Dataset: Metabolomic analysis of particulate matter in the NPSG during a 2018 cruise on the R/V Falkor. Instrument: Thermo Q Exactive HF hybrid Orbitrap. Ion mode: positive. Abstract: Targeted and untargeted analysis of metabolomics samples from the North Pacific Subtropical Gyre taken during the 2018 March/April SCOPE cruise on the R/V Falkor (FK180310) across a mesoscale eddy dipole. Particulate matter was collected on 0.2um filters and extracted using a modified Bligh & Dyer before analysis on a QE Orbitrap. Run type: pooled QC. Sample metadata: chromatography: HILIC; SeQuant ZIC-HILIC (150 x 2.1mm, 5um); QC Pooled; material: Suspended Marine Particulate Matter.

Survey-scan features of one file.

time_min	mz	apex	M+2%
12.78	185.154	4.5e4	-
12.78	128.107	4.1e4	-
12.78	95.546	3.8e4	-
12.78	450.270	3.5e4	-
12.80	84.056	4.2e4	-
12.81	177.091	5.8e4	-
12.81	245.139	4.7e4	-
12.81	126.092	4.1e4	-
12.81	119.069	3.8e4	-
12.84	60.058	1.1e5	-
12.84	233.981	8.3e4	-
12.84	331.176	5.0e4	-
12.84	273.170	3.7e4	-
12.84	337.205	3.7e4	-
12.84	414.981	3.5e4	-
12.86	350.181	4.8e4	-
12.86	304.212	3.9e4	-
12.87	261.134	4.4e4	-
12.87	141.014	4.1e4	-
12.89	171.960	7.6e4	-
12.89	390.213	4.6e4	-
12.89	259.118	4.4e4	-
12.89	183.078	3.8e4	-
12.89	410.239	3.7e4	-
12.89	439.995	3.3e4	-
12.90	118.035	8.1e4	-
12.90	175.112	5.6e4	-
12.90	196.097	4.8e4	-
12.90	202.108	4.6e4	-
12.90	153.128	4.4e4	-
12.90	294.155	4.2e4	-
12.90	231.116	4.1e4	-
12.90	106.066	3.7e4	-
12.92	102.022	1.1e5	-
12.92	95.049	7.2e4	-
12.92	199.133	4.7e4	-
12.92	167.143	4.3e4	-
12.93	149.117	4.3e4	-
12.93	183.113	4.0e4	-
12.95	153.033	8.6e4	-
12.95	226.144	4.4e4	-
12.95	183.033	4.2e4	-
12.95	83.050	4.2e4	-
12.95	84.081	4.0e4	-
12.95	294.191	4.0e4	-
12.95	117.103	4.0e4	-
12.95	287.149	3.9e4	-
12.95	352.233	3.6e4	-
12.95	125.020	3.5e4	-
12.97	267.977	4.6e4	-
12.97	169.046	3.9e4	-
12.97	143.107	3.2e4	-
12.98	167.013	9.8e4	-
12.98	224.037	4.9e4	-
12.98	225.123	4.8e4	-
12.98	159.016	3.6e4	-
12.98	95.546	3.3e4	-
13.00	116.119	3.7e4	-
13.00	227.418	3.5e4	-
13.01	112.084	3.8e4	-
13.03	282.970	7.7e4	-
13.03	266.160	4.9e4	-
13.06	124.084	1.3e5	-
13.06	350.965	8.7e4	-
13.06	304.978	6.7e4	-
13.06	95.050	6.3e4	-
13.06	209.154	6.1e4	-
13.06	369.051	5.4e4	-
13.06	241.155	5.2e4	-
13.06	177.091	4.6e4	-
13.06	240.957	4.4e4	-
13.07	349.969	7.6e4	-
13.07	260.988	6.8e4	-
13.07	365.958	5.9e4	-
13.07	223.023	5.6e4	-
13.07	246.134	5.6e4	-
13.07	191.107	4.7e4	-
13.07	253.180	4.5e4	-
13.07	84.056	4.3e4	-
13.09	138.055	4.0e4	-
13.10	194.085	6.4e4	-
13.10	140.107	4.7e4	-
13.12	278.012	7.4e4	-
13.12	95.049	6.6e4	-
13.12	85.077	6.4e4	-
13.12	177.054	5.3e4	-
13.12	226.108	4.5e4	-
13.12	272.186	4.1e4	-
13.13	436.879	8.9e4	-
13.15	261.997	1.4e5	-
13.15	220.024	1.1e5	-
13.15	585.862	5.4e4	-
13.16	246.028	1.3e5	-
13.16	464.877	8.6e4	-
13.16	115.557	7.2e4	-
13.16	320.989	6.1e4	-
13.16	214.144	5.2e4	-
13.16	183.138	5.0e4	-
13.16	244.191	4.9e4	-
13.18	252.965	2.0e5	-
